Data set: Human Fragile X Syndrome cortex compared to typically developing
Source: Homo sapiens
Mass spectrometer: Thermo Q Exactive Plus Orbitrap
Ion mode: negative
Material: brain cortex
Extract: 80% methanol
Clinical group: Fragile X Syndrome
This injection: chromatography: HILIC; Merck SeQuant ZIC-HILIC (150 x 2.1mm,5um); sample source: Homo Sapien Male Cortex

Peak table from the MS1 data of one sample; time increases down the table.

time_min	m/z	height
3.40	217.073	3.1e4
3.40	211.061	2.9e4
3.40	269.116	2.9e4
3.45	124.990	9.8e4
3.47	771.932	3.2e4
3.47	302.172	3.0e4
3.50	214.073	7.3e4
3.50	151.061	3.2e4
3.50	110.043	2.9e4
3.52	115.039	6.5e4
3.60	105.045	2.9e5
3.60	114.055	2.6e5
3.60	87.044	1.6e5
3.60	232.138	6.6e4
3.60	243.100	5.5e4
3.60	200.057	4.5e4
3.60	115.029	3.7e4
3.60	240.089	3.5e4
3.60	227.067	3.1e4
3.62	717.694	2.7e5
3.62	117.055	2.7e5
3.62	718.363	2.1e5
3.62	708.684	1.6e5
3.62	136.996	4.2e4
3.62	727.038	3.7e4
3.67	718.028	3.2e5
3.67	708.350	1.4e5
3.67	718.697	1.1e5
3.69	145.086	4.0e4
3.72	719.032	3.6e4
3.72	785.948	2.9e4
3.72	621.545	3.2e4
3.74	80.964	1.2e5
3.77	292.131	5.6e4
3.79	255.089	7.8e4
3.79	137.060	3.5e4
3.81	91.029	2.7e5
3.81	103.039	2.6e5
3.81	168.066	7.2e4
3.81	227.997	3.5e4
3.81	93.044	3.4e4
3.84	92.024	1.7e5
3.84	162.078	4.4e4
3.84	140.045	4.3e4
3.84	126.055	3.7e4
3.84	107.037	3.6e4
3.84	138.030	3.2e4
3.86	191.082	2.3e5
3.86	314.172	3.2e4
3.89	611.545	6.3e4
3.89	123.901	3.8e4
3.89	611.795	3.0e4
3.89	126.091	2.9e4
3.91	610.792	5.9e4
3.91	166.050	4.4e4
3.91	304.130	4.1e4
3.91	113.047	3.3e4
3.91	167.034	3.1e4
3.93	114.055	2.6e5
3.93	192.033	1.8e5
3.93	233.060	1.0e5
3.93	227.140	9.6e4
3.93	604.286	3.4e4
3.93	166.065	3.2e4
3.93	156.066	3.1e4
3.94	611.043	6.3e4
3.96	219.081	6.6e4
3.96	304.097	5.7e4
3.96	209.090	4.6e4
3.96	814.726	2.9e4
3.98	112.022	9.2e4
3.98	143.118	4.1e4
3.98	355.199	2.9e4
3.99	604.035	3.4e4
4.01	246.008	4.9e4
4.01	153.091	3.7e4
4.01	186.022	3.6e4
4.03	105.045	1.9e5
4.03	252.088	1.3e5
4.03	164.082	5.6e4
4.03	162.078	3.9e4
4.03	155.107	3.1e4
4.06	252.107	7.1e4
4.06	603.784	4.1e4
4.08	155.070	3.9e4
4.08	151.039	3.1e4
4.08	118.050	2.9e4
4.10	115.075	2.1e5
4.10	267.146	2.0e5
4.13	121.028	2.6e5
4.13	278.115	1.6e5
4.13	288.157	9.0e4
4.13	176.038	4.4e4
4.13	136.990	3.5e4
4.15	118.040	3.0e5
4.15	150.066	2.0e5
4.15	183.067	1.1e5
4.15	318.167	9.1e4
4.15	225.089	9.1e4
4.15	119.060	7.3e4
4.15	214.073	7.1e4
4.15	119.024	7.1e4
4.15	96.044	6.0e4
4.15	174.066	5.9e4
4.15	174.078	5.7e4
4.15	142.040	5.6e4
4.15	158.035	5.6e4
4.15	169.051	5.0e4
4.15	159.030	4.9e4
4.15	120.019	4.9e4
4.15	135.067	4.9e4
4.15	176.082	4.7e4
4.15	224.094	4.3e4
4.15	146.054	4.3e4
4.15	223.073	3.8e4
4.15	207.087	3.7e4
4.15	199.062	3.5e4
4.15	211.073	3.5e4
4.15	172.070	3.4e4
4.15	149.082	3.3e4
4.15	268.150	3.3e4
4.15	203.057	3.0e4
4.18	121.040	2.4e5
4.18	255.099	5.0e4
4.18	213.143	3.5e4
4.20	234.077	3.7e4
4.20	239.101	3.5e4
4.22	105.045	2.4e5
4.22	135.030	9.1e4
4.22	161.082	6.6e4
4.22	127.050	3.9e4
4.22	110.043	3.1e4
4.25	249.063	2.2e5
4.25	218.113	4.5e4
4.25	153.991	4.1e4
4.25	362.999	4.1e4
4.25	140.045	3.5e4
4.27	436.230	7.2e4
4.27	174.022	4.3e4
4.27	145.086	3.6e4
4.27	77.968	3.0e4
4.30	238.108	6.3e4
4.30	103.998	3.9e4
4.32	358.199	5.7e4
4.32	321.081	5.3e4
4.32	196.062	4.8e4
4.32	158.071	4.7e4
4.32	379.075	4.3e4
4.32	122.024	2.9e4
4.33	429.143	3.0e4
4.34	90.008	2.4e5
4.34	191.029	1.1e5
4.34	249.055	7.2e4
4.34	249.091	7.0e4
4.34	166.061	4.2e4
4.34	226.089	3.1e4
4.34	147.030	3.1e4
4.34	193.072	2.9e4
4.34	176.046	2.9e4
4.37	148.051	2.7e5
4.37	92.024	2.3e5
4.37	87.007	2.0e5
4.37	150.066	1.8e5
4.37	124.050	1.5e5
4.37	211.015	1.0e5
4.37	158.046	7.1e4
4.37	134.071	6.7e4
4.37	108.038	6.5e4
4.37	228.089	6.1e4
4.37	203.093	5.4e4
4.37	146.054	5.2e4
4.37	89.013	4.9e4
4.37	204.088	4.7e4
4.37	127.050	4.0e4
4.37	169.051	4.0e4
4.37	107.037	3.9e4
4.37	94.003	3.9e4
4.37	138.030	3.8e4
4.37	135.067	3.7e4
4.37	143.035	3.7e4
4.37	176.082	3.6e4
4.37	159.030	3.6e4
4.37	215.067	3.1e4
4.37	222.096	3.1e4
4.37	177.041	3.1e4
4.37	205.072	3.0e4
4.39	143.045	1.5e5
4.39	160.060	1.5e5
4.39	401.057	6.1e4
4.39	131.070	4.7e4
4.39	94.029	4.5e4
4.39	430.127	3.9e4
4.39	260.104	3.1e4
4.39	178.061	3.0e4
4.40	221.093	2.1e5
4.40	285.103	6.4e4
4.42	111.055	1.9e5
4.42	232.998	4.6e4
4.42	205.065	3.3e4
4.44	133.015	3.2e4
